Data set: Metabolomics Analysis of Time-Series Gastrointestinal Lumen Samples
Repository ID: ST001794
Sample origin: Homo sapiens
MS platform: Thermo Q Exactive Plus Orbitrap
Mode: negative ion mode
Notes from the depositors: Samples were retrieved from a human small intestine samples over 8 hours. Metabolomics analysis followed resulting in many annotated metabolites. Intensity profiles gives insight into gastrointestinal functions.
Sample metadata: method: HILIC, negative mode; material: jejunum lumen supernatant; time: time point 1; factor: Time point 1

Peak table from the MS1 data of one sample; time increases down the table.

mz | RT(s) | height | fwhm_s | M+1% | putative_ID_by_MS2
193.0337 | 146 | 1.6e6 | 5 | 7 | C6H9O7-
144.9216 | 147 | 9.1e5 | 4 | - |
91.0019 | 147 | 8.9e5 | 11 | - |
161.0437 | 150 | 4.5e6 | 3 | 7 |
144.9216 | 150 | 9.2e5 | 4 | - |
207.0495 | 150 | 7.3e5 | 4 | 9 | C7H11O7-
116.9267 | 151 | 7.3e5 | 14 | - |
144.9216 | 154 | 8.9e5 | 2 | - |
115.9189 | 155 | 1.6e6 | 13 | - |
144.9217 | 156 | 9.2e5 | 4 | - |
219.0495 | 158 | 7.3e5 | 5 | 10 |
115.9189 | 161 | 1.6e6 | 4 | - |
116.9267 | 161 | 6.8e5 | 4 | - |
144.9217 | 164 | 9.1e5 | 2 | - |
91.0020 | 165 | 8.9e5 | 7 | - |
144.9217 | 166 | 8.8e5 | 3 | - |
144.9217 | 168 | 9.2e5 | 3 | - |
115.9189 | 171 | 1.7e6 | 10 | - |
144.9217 | 171 | 8.6e5 | 2 | - |
116.9267 | 174 | 7.9e5 | 5 | - |
169.8323 | 174 | 8.8e5 | 127 | - |
131.0332 | 175 | 6.5e5 | 4 | 7 | C5H7O4-
191.0716 | 176 | 2.3e6 | 3 | 6 |
144.9217 | 176 | 1.0e6 | 5 | - |
190.0752 | 176 | 5.7e5 | 3 | 6 |
89.0227 | 176 | 5.5e5 | 18 | - |
132.8661 | 176 | 5.6e5 | 9 | - |
100.9319 | 176 | 4.0e6 | 51 | - |
231.9302 | 176 | 1.7e6 | 12 | - |
61.9867 | 176 | 1.5e6 | 3 | - |
116.9268 | 176 | 1.3e6 | 9 | - |
323.0523 | 176 | 1.0e6 | 11 | - |
61.9867 | 177 | 1.5e6 | 1 | - |
91.0020 | 177 | 8.7e5 | 12 | - |
112.9839 | 177 | 6.5e5 | 9 | - |
61.9867 | 178 | 1.4e6 | 4 | - |
132.8661 | 178 | 5.8e5 | 2 | - |
144.9217 | 178 | 1.1e6 | 3 | - |
115.9189 | 180 | 1.9e6 | 13 | - |
167.8350 | 180 | 6.9e5 | 127 | - |
144.9217 | 181 | 1.0e6 | 3 | - |
207.0495 | 185 | 2.1e6 | 4 | 8 |
144.9217 | 185 | 9.0e5 | 2 | - |
197.0206 | 185 | 6.9e5 | 4 | 7 |
116.9267 | 185 | 6.6e5 | 2 | - |
144.9217 | 185 | 8.8e5 | 2 | - |
91.0020 | 187 | 8.9e5 | 4 | - |
116.9267 | 187 | 6.7e5 | 2 | - |
91.0020 | 188 | 8.8e5 | 1 | - |
116.9267 | 188 | 6.4e5 | 1 | - |
115.9189 | 188 | 1.6e6 | 3 | 0 |
144.9217 | 188 | 8.9e5 | 2 | - |
91.0020 | 191 | 9.1e5 | 10 | - |
144.9217 | 191 | 8.8e5 | 1 | - |
115.9190 | 192 | 1.6e6 | 8 | - |
144.9217 | 193 | 8.8e5 | 2 | - |
144.9217 | 196 | 9.1e5 | 5 | - |
115.9189 | 199 | 1.3e6 | 1 | - |
144.9217 | 199 | 8.8e5 | 1 | - |
144.9217 | 201 | 9.0e5 | 2 | - |
144.9217 | 203 | 8.7e5 | 2 | - |
115.9190 | 204 | 1.6e6 | 3 | - |
91.0020 | 206 | 9.1e5 | 10 | - |
144.9217 | 206 | 9.3e5 | 5 | - |
115.9190 | 207 | 1.6e6 | 4 | - |
213.0156 | 208 | 2.0e6 | 6 | - |
129.0176 | 208 | 1.3e6 | 5 | 6 |
177.0388 | 208 | 9.5e5 | 6 | 7 |
215.0128 | 208 | 6.0e5 | 6 | 7 |
144.9217 | 210 | 9.7e5 | 2 | - |
239.0758 | 211 | 4.9e6 | 5 | 9 | C8H15O8-
100.9319 | 211 | 3.4e6 | 51 | - |
193.0701 | 211 | 2.2e6 | 5 | 8 | C7H13O6-
229.0470 | 211 | 1.9e6 | 5 | 8 |
231.0441 | 212 | 6.5e5 | 5 | 8 |
91.0020 | 212 | 9.6e5 | 16 | - |
144.9217 | 212 | 9.4e5 | 2 | - |
116.9268 | 212 | 7.1e5 | 60 | - |
115.9189 | 215 | 1.6e6 | 6 | - |
144.9217 | 215 | 9.8e5 | 2 | - |
144.9217 | 219 | 9.2e5 | 3 | - |
144.9217 | 220 | 9.2e5 | 1 | - |
144.9217 | 220 | 9.5e5 | 3 | - |
115.9190 | 223 | 1.7e6 | 7 | 0 |
115.9190 | 224 | 1.7e6 | 1 | - |
144.9217 | 224 | 9.0e5 | 1 | - |
144.9217 | 225 | 9.2e5 | 3 | - |
115.9190 | 226 | 1.7e6 | 3 | - |
115.9189 | 228 | 1.7e6 | 3 | - |
144.9217 | 230 | 9.3e5 | 2 | - |
144.9217 | 232 | 9.5e5 | 1 | - |
115.9190 | 232 | 1.7e6 | 5 | 11 |
144.9217 | 233 | 9.3e5 | 1 | - |
144.9217 | 235 | 9.2e5 | 2 | - |
91.0020 | 236 | 8.8e5 | 7 | - |
115.9190 | 236 | 1.7e6 | 1 | - |
144.9217 | 238 | 9.7e5 | 2 | - |
115.9190 | 239 | 1.8e6 | 4 | - |
144.9217 | 241 | 9.8e5 | 2 | - |
115.9190 | 242 | 1.7e6 | 1 | - |
